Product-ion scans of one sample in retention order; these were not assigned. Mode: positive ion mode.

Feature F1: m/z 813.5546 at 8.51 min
Strong (> 25 %): 184.0739 / 217.0183 / 619.5269 / 795.6854 / 813.5505 | Weak (≤ 25 %): 264.2693 / 265.2724 / 615.6246 / 633.6367 / 672.6433 / 811.0699

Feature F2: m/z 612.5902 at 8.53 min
Strong (> 25 %): 264.2693 / 313.2757 / 339.2886 / 577.5174 | Weak (≤ 25 %): 239.2398 / 247.2474 / 310.3173 / 576.5921 / 594.6080 / 595.5198

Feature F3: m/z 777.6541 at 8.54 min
Strong (> 25 %): 717.4972 | Weak (≤ 25 %): 184.0727 / 185.0738 / 195.0347 / 252.2698 / 264.2679 / 282.2827 / 363.2873 / 377.1957 / 405.2310 / 619.5259 / 620.5510 / 724.5026

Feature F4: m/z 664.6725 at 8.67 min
Strong (> 25 %): 646.6408 / 664.6661 | Weak (≤ 25 %): 59.0632 / 278.2844 / 279.2867 / 280.2926 / 496.2756 / 606.6126 / 616.6257 / 628.6257 / 629.5383 / 647.5499

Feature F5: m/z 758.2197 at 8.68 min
Strong (> 25 %): 758.2194 | Weak (≤ 25 %): 147.0639 / 149.0426 / 184.0730 / 207.0316 / 221.0838 / 225.0448 / 281.0517 / 299.0601 / 326.9639 / 341.0219 / 355.0724 / 359.0204 / 369.1252 / 415.0382 / 429.0891 / 475.0046 / 503.1061 / 741.1961 / 756.1200

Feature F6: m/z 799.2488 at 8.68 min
Strong (> 25 %): 217.0177 / 411.0453 / 605.0740 / 799.2473 | Weak (≤ 25 %): 59.0630 / 184.0728 / 393.0385 / 587.0633 / 781.0764

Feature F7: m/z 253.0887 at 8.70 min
Strong (> 25 %): 59.0632 / 116.9685 / 195.0365 | Weak (≤ 25 %): 88.9377 / 114.9523 / 134.9788 / 152.9887 / 253.0896

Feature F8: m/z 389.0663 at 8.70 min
Strong (> 25 %): 116.9684 / 195.0363 | Weak (≤ 25 %): 134.9787 / 371.0546 / 389.0640

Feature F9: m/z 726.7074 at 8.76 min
Strong (> 25 %): 726.7047 | Weak (≤ 25 %): 59.0636 / 157.0986 / 161.1299 / 264.2654 / 287.2434 / 495.4457 / 543.4987 / 611.5321 / 650.6516 / 667.4791 / 667.5085 / 668.6376 / 668.6686 / 691.6579 / 708.5311 / 709.4988 / 709.5965

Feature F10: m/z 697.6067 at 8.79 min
Strong (> 25 %): 369.3507 / 370.3566 / 697.6058 | Weak (≤ 25 %): 59.0627 / 100.1172 / 109.1079 / 161.1331 / 189.1563 / 244.2043 / 247.2430 / 260.2465 / 264.2749 / 293.1980 / 294.2006 / 294.2149 / 311.2236 / 312.2246 / 341.3009 / 369.3880 / 582.5496 / 618.6275 / 621.6636 / 636.6210 / 679.5999 / 680.5071 / 680.5366 / 680.5668 / 680.5894

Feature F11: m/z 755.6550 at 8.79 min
Strong (> 25 %): 755.6459 | Weak (≤ 25 %): 59.0628 / 184.0666 / 295.2049 / 323.2256 / 481.3826 / 482.3925 / 567.4792 / 580.5367 / 635.5095 / 640.5449 / 640.5824 / 658.5129 / 670.5956 / 670.6266 / 695.4737 / 695.5090 / 695.5342 / 720.5909

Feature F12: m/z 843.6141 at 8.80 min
Strong (> 25 %): 843.6131 | Weak (≤ 25 %): 59.0628 / 184.0732 / 785.5924 / 825.7283

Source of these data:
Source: Homo sapiens
Method: positive mode QTOF
Material: fasted plasma
Clinical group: bipolar disorder (type I)
Data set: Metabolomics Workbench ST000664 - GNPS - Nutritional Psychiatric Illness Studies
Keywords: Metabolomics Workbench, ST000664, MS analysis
